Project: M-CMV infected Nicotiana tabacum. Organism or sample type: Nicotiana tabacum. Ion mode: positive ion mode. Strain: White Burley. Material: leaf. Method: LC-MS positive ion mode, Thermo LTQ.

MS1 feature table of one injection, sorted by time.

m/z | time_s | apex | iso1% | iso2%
782.7 | 352 | 2.1e5 | 55 | -
518.4 | 353 | 2.3e5 | 30 | 5
808.1 | 353 | 1.4e5 | - | -
523.6 | 353 | 1.2e5 | - | -
775.8 | 353 | 1.7e5 | 40 | -
544.4 | 355 | 1.0e5 | 26 | -
551.5 | 356 | 4.6e5 | 46 | 9
803.8 | 356 | 4.1e5 | 47 | 27
599.5 | 356 | 3.0e5 | 49 | 17
568.6 | 356 | 1.5e5 | 58 | 19
674.5 | 356 | 9.7e4 | 49 | -
811.8 | 356 | 3.5e5 | 44 | -
815.8 | 358 | 1.2e5 | 60 | -
679.7 | 358 | 1.2e5 | - | -
284.4 | 358 | 9.0e5 | 18 | -
939.8 | 358 | 5.6e5 | 53 | 19
663.6 | 358 | 3.8e5 | 61 | -
660.5 | 358 | 2.0e5 | 35 | -
306.4 | 358 | 1.9e5 | 10 | -
665.7 | 358 | 1.8e5 | 25 | -
680.3 | 358 | 1.7e5 | 58 | 15
381.5 | 358 | 1.3e5 | 26 | -
567.5 | 358 | 1.3e5 | - | -
701.6 | 358 | 1.2e5 | - | -
693.7 | 359 | 1.5e5 | 45 | 15
688.5 | 359 | 3.4e5 | 44 | 13
934.5 | 359 | 2.2e5 | 45 | 23
792.4 | 360 | 1.3e6 | 41 | 14
413.5 | 360 | 9.1e4 | 24 | -
613.7 | 360 | 8.9e4 | 43 | -
391.2 | 360 | 5.6e5 | 25 | 6
797.8 | 361 | 1.5e6 | 45 | 14
770.4 | 361 | 2.7e5 | - | -
791.7 | 361 | 1.6e5 | - | -
739.1 | 362 | 4.3e6 | 23 | 7
713.8 | 362 | 1.1e5 | - | -
696.7 | 362 | 9.4e4 | 47 | -
376.2 | 362 | 5.0e6 | 22 | 3
381.4 | 362 | 2.8e6 | 21 | 4
714.4 | 362 | 7.3e5 | 45 | 11
